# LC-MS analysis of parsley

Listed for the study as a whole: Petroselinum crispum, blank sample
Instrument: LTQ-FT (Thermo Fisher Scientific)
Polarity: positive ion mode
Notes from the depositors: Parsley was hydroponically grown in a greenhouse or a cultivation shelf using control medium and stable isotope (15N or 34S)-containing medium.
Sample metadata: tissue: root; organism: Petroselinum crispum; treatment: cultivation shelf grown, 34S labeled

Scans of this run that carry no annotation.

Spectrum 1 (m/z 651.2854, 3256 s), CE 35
strong (>30%): 271.0880 519.1595
medium (5-30%): 565.1668
weak (<5%): 433.0773 403.1700 475.1895

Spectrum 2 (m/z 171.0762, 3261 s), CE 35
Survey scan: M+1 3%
strong (>30%): 130.0222 126.0314 89.0113 153.0033
medium (5-30%): 143.0198 154.0107 125.0730 71.8967 111.0858 112.9998 129.0162 109.0960
weak (<5%): 135.1064 84.0268 156.0100 98.9756

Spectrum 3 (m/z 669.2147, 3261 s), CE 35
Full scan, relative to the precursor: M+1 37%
strong (>30%): 539.4448 651.0808 270.9905
medium (5-30%): 323.3057 652.1940 475.1089 341.3827 594.4904 310.2899 540.4468 521.3717 568.7263 646.6625 522.4055 359.0815 470.2706 338.9880 625.4986 321.2101 393.3276 291.1429 489.3727

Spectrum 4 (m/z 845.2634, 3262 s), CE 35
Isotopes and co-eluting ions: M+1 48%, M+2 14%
strong (>30%): 826.5529 519.0440 814.9176 815.9810 301.2905 697.3928 343.2000 538.5068 808.7172
medium (5-30%): 698.5742 801.4538 796.1212 827.3981 660.4716 695.6672 744.5662 639.4127 558.3256 555.5289 702.4095 471.3292 605.3155

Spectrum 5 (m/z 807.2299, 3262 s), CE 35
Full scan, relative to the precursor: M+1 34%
strong (>30%): 271.0662 519.1634 788.3419 645.3998
medium (5-30%): 559.3325 627.3901 770.4000 789.4307 756.4167 774.3467 646.3765 631.4151 725.5652 367.2244
weak (<5%): 659.2318 738.4732 771.4810 523.1542 628.3184 630.3765 742.3340 677.3840

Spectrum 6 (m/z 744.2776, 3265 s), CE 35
strong (>30%): 726.2805
medium (5-30%): 708.4186 597.3642 707.7989 579.4367
weak (<5%): 596.3245 546.2877 417.3328 614.3266

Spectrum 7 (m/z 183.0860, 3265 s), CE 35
strong (>30%): 164.9993 146.9836
medium (5-30%): 129.0377 141.8907
weak (<5%): 110.9547 69.0115

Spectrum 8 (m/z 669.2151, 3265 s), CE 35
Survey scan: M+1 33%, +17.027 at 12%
strong (>30%): 651.2567 539.3987 650.3630
medium (5-30%): 540.3514 625.7971 341.1389 323.1497 291.1789 531.6630 633.2888 660.3158 652.7473 522.3351 310.2091 505.6970 359.8011 566.3278 607.4758 521.2457 459.0696 593.4341 630.2335

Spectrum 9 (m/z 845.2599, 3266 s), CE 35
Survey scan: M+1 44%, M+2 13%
strong (>30%): 826.6212 271.1552 808.5663 827.4584 801.2745 698.4642 519.2427 301.1671 343.2650 531.3643 799.0604 353.0966 549.6115 828.4324 566.5149 677.5898 815.3371 648.5270 549.0100 665.3595 711.1591 657.2750

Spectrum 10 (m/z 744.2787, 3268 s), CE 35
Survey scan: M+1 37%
strong (>30%): 726.2885 708.3813
medium (5-30%): 597.3364 546.3784 579.3722
weak (<5%): 417.3303

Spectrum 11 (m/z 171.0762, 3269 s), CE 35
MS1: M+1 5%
strong (>30%): 130.0309 152.9882 126.0357
medium (5-30%): 89.0097 154.0639 142.9300 129.0117 125.0686
weak (<5%): 108.9954 112.9477 71.9589 111.1015 141.0178

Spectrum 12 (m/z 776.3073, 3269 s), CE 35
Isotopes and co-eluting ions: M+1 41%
strong (>30%): 758.4125 740.5306
medium (5-30%): 611.4460 739.8927 757.4821 629.4292 722.3659 593.3322
weak (<5%): 628.2808 575.2957 647.3664 683.5375

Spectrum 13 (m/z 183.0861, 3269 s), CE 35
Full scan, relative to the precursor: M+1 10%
strong (>30%): 164.9911 146.9750
medium (5-30%): 128.9637
weak (<5%): 69.0002 141.9378 110.9921

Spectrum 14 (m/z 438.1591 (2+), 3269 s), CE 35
strong (>30%): 364.7348
medium (5-30%): 363.8554 373.7013 310.1006 429.3708 400.7899 566.3449 594.2899 322.1470
weak (<5%): 372.8228 599.3397 399.8708 419.2288 723.3761 420.3753

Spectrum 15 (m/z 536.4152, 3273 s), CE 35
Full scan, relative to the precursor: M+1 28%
strong (>30%): 374.3975
medium (5-30%): 518.5502 500.5446 482.4811
weak (<5%): 440.4624

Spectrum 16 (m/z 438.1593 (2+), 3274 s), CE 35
strong (>30%): 364.7342
medium (5-30%): 363.8403 373.6707 310.0884 400.7266 566.2420 372.8217 429.5688 419.2857
weak (<5%): 594.1992 568.3502 723.2881 599.3767 322.1334

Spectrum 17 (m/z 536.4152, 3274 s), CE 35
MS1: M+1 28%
strong (>30%): 374.4445 375.4608
medium (5-30%): 356.4306 518.5485 500.5023 519.5109 501.5152
weak (<5%): 482.5067 440.4577 416.4564

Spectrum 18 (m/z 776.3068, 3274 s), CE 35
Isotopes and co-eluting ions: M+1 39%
strong (>30%): 758.4612 740.4264
medium (5-30%): 611.4139 629.3731 757.4966 722.3926 647.3648 575.4670 593.4426 628.5768
weak (<5%): 739.2774 646.0356 551.1838 610.3864 701.4865

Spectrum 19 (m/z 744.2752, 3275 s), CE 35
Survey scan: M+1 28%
strong (>30%): 726.3633
medium (5-30%): 708.4203 725.6562 597.4391 579.4354 614.4268 596.4479 417.3828
weak (<5%): 546.4478 615.3994 707.7648

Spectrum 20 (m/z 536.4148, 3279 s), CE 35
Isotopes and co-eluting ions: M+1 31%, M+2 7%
strong (>30%): 374.4201
medium (5-30%): 518.4680 500.5345 482.5638
weak (<5%): 440.4688

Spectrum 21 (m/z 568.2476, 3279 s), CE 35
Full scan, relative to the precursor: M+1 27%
strong (>30%): 388.3158
weak (<5%): 550.3027

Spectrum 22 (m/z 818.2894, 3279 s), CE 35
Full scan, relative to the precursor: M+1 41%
strong (>30%): 689.3061 800.3948 671.3480
medium (5-30%): 688.5289 799.6485 614.4017 596.3121 670.5922 743.3165 654.4596 653.4082
weak (<5%): 566.2599 613.7305 437.2424 687.3423 782.5433

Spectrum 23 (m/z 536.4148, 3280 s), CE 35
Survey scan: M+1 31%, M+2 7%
strong (>30%): 374.4572
medium (5-30%): 518.4915 500.4285 519.5158
weak (<5%): 482.5266 501.5593 440.4438 464.5455

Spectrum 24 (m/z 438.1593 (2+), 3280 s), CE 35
strong (>30%): 364.7670
medium (5-30%): 363.9095 373.7373 310.1434 400.8412 566.2303 372.7164 594.2662
weak (<5%): 419.2343 723.3569 599.3223 429.0359 429.7279 322.1769

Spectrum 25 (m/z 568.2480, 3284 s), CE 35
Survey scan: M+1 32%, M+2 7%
strong (>30%): 388.3089
weak (<5%): 550.4614

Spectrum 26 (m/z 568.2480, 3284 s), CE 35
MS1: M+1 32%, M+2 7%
strong (>30%): 388.3135
medium (5-30%): 389.2764
weak (<5%): 550.3188

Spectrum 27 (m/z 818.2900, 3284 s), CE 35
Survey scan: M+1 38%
strong (>30%): 689.3836 671.3817 800.4595 688.7629
medium (5-30%): 799.8569 614.2750 596.3178 670.4278 743.3725 654.3315 725.4492 653.4434
weak (<5%): 566.3812 672.3539

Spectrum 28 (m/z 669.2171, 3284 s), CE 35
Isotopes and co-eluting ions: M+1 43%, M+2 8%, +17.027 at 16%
strong (>30%): 650.4158 651.3120 341.0801 301.2344 323.1117 321.1330 604.1465 660.4562 605.2111 632.8439 646.5692
medium (5-30%): 540.4934 539.2044 488.2047 510.2659 631.4767 621.2582 445.4002 623.2695 409.2170 487.2686 524.3622

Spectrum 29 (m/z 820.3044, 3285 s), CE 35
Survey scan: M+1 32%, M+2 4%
strong (>30%): 802.4389 801.4684 690.3981
medium (5-30%): 672.4003 691.4188 673.3976 689.5236 671.5300 615.2478
weak (<5%): 784.3862 655.3914 597.1906 744.4304

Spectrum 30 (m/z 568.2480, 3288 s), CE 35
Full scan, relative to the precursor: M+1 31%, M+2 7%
strong (>30%): 388.3175
medium (5-30%): 389.3260

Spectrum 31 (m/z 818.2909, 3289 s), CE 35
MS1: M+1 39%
strong (>30%): 689.2132 800.3152 671.3001
medium (5-30%): 614.4307 596.3250 743.4509
weak (<5%): 653.3654 654.3995 613.7356 725.3929

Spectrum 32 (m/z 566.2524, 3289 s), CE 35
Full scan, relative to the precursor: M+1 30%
strong (>30%): 388.3234
weak (<5%): 271.1269 548.3726

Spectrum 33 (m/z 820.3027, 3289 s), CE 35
strong (>30%): 802.4056 690.3436
medium (5-30%): 801.3870 673.4822 691.4361 672.3950 689.4468 671.5573 615.3360
weak (<5%): 784.4705 655.3541 597.3106

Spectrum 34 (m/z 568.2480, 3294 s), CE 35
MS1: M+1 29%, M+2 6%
strong (>30%): 388.3259
medium (5-30%): 389.3217
weak (<5%): 550.3704

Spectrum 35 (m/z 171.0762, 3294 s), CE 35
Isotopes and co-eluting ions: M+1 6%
strong (>30%): 129.9471 126.0316 89.0487
medium (5-30%): 152.9937 143.0568 154.0459 129.0053 109.0980
weak (<5%): 72.0034 135.0756 124.9993

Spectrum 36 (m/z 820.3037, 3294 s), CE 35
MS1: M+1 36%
strong (>30%): 802.4300 801.5132
medium (5-30%): 690.3616 691.4273 673.3765 672.3795 689.4290 784.5870
weak (<5%): 671.5250

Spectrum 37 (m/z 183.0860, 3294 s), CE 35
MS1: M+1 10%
strong (>30%): 165.0047 147.0358
medium (5-30%): 129.0073
weak (<5%): 69.0612 141.8798 111.0722

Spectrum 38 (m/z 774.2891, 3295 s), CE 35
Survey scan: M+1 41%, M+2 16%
strong (>30%): 756.2027 613.4690 738.3342
medium (5-30%): 595.3428 631.2850 627.3306 742.2613 645.2661 720.2790 567.3052 699.4175
weak (<5%): 609.2064 612.4601 591.3672

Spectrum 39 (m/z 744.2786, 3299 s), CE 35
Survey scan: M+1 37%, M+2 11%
strong (>30%): 726.3524 708.2733 579.3284 597.3971
medium (5-30%): 725.6144 651.4404 633.4185 615.3013
weak (<5%): 596.6750 494.2436 451.2381

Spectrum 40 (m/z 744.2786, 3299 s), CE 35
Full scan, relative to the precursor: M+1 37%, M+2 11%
strong (>30%): 726.2972 708.3487 579.3608 597.3712
medium (5-30%): 651.3940 727.3133 615.2579
weak (<5%): 709.4114 633.3777 417.2894 494.2914 669.4093

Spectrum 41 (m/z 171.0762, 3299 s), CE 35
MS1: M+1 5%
strong (>30%): 130.0202 125.9462 88.9379 152.9936
medium (5-30%): 143.0159 154.0235 124.9420 129.1282 111.0174
weak (<5%): 113.0038 72.0806 108.9888 141.0671 135.0379

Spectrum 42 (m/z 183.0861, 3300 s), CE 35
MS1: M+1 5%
strong (>30%): 164.9869 147.0137
medium (5-30%): 128.9637
weak (<5%): 141.9330 69.0453 110.9499

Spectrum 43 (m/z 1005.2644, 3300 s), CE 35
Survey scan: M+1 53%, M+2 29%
strong (>30%): 975.3134
medium (5-30%): 519.2060 987.3740
weak (<5%): 986.5752

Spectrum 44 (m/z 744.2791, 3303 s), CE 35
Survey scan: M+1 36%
strong (>30%): 726.2911 708.3368 579.3290 597.3278
medium (5-30%): 651.4882 633.2812 494.2648
weak (<5%): 615.3356 669.3625 417.3618 451.3365

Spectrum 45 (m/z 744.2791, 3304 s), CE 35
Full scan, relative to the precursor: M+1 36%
strong (>30%): 726.2908 708.3863 579.3777 597.3665
medium (5-30%): 727.4089 651.4024 709.4324
weak (<5%): 615.2472 494.2904 580.3579 399.3126 633.3550

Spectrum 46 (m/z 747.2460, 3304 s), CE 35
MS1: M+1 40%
strong (>30%): 271.0354 728.3334 433.2004 710.3421 581.4958
medium (5-30%): 599.4623 585.2574 729.3398 580.4865 598.3364 711.4074 579.4077 653.4554 617.2487
weak (<5%): 597.3710 367.2271 708.4664 671.2814

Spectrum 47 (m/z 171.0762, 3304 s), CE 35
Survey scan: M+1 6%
strong (>30%): 129.9146 126.0770 153.0588 89.0306
medium (5-30%): 142.9404 125.1604 154.0265 112.9886 128.9402
weak (<5%): 134.9597 109.0318 111.0575 71.9645

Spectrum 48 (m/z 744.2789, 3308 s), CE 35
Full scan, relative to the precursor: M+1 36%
strong (>30%): 726.3355 708.3028 579.3212 597.3817
medium (5-30%): 725.5821 651.4355 633.3274 596.3943
weak (<5%): 494.3004 417.3294 615.3727 614.5039 399.3634 669.3132 451.3119 476.4479 690.5068

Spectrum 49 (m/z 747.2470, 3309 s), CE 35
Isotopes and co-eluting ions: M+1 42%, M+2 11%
strong (>30%): 271.0458 433.1429
medium (5-30%): 728.2809 585.3533 710.3683 581.3978 729.4409 599.4456

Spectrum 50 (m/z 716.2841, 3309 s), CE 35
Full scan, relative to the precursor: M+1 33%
strong (>30%): 569.3403
medium (5-30%): 641.3377 568.6729
weak (<5%): 587.3436 698.3495

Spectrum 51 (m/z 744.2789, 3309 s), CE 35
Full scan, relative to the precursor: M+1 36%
strong (>30%): 726.2991 708.3578 579.3600 727.3613 597.3491
medium (5-30%): 709.4045 580.3576 598.3773 651.3963 615.3061
weak (<5%): 417.2633 494.1888 669.3801

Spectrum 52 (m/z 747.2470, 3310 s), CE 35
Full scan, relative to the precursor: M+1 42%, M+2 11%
strong (>30%): 271.0900 433.1317
medium (5-30%): 585.2834 272.1206 434.2271 729.3805
weak (<5%): 586.3530

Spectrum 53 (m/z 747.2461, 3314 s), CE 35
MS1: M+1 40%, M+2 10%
strong (>30%): 271.1275 433.1332
medium (5-30%): 585.2542 728.2685
weak (<5%): 710.3616 599.3705

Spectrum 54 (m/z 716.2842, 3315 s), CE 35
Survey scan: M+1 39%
strong (>30%): 569.3378
medium (5-30%): 641.3544
weak (<5%): 587.4268 698.4917

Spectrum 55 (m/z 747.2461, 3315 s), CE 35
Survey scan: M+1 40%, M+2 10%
strong (>30%): 271.0502 433.1041
medium (5-30%): 272.0712 434.0982 585.2491 586.3259
weak (<5%): 729.3622 730.3657

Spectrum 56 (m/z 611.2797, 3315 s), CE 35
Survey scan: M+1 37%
strong (>30%): 579.3131
medium (5-30%): 561.3863

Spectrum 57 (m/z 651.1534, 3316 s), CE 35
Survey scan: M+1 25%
strong (>30%): 271.1034 519.2428
medium (5-30%): 433.1842
weak (<5%): 565.1897 475.2741

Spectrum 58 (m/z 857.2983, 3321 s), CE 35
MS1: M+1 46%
strong (>30%): 728.4577 710.4377 485.2858
medium (5-30%): 782.5322 839.4890 795.3972 838.4988 781.5859 484.4338 834.3987 812.7504 727.5504 681.4578 290.1909 827.8176 526.2182 817.3641 582.4206 824.5248 542.5409 525.1672 694.6086

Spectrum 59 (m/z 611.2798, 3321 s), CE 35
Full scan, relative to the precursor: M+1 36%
strong (>30%): 579.3083
medium (5-30%): 561.3690
weak (<5%): 593.4492

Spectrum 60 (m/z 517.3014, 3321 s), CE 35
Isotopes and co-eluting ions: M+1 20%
strong (>30%): 388.3780
medium (5-30%): 500.3752 499.3892 371.2861
weak (<5%): 356.2591

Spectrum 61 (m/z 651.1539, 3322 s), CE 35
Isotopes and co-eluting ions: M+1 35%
strong (>30%): 271.1644 519.2062
medium (5-30%): 433.2414
weak (<5%): 565.1575 475.2055 403.1746 633.3360

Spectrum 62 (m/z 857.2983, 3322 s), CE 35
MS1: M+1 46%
strong (>30%): 728.4519 839.4368 729.4349 560.2516 337.2006 782.3528 485.2698 710.5151 840.3779
medium (5-30%): 783.3345 809.1886 796.4313 803.2004 727.8255 325.2227 827.6884 676.4248 291.0649 625.2613 457.1564 487.6525 537.4030

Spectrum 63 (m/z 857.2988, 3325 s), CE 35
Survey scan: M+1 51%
strong (>30%): 839.6064 728.3724 782.3908 821.4522 485.3280 337.1261
medium (5-30%): 560.2177 681.4664 748.9508 605.5830 838.3020 796.9206 771.4642 313.2365 475.3929 726.5590 710.5195 827.3572 836.6159 809.4743 643.5561 499.2976
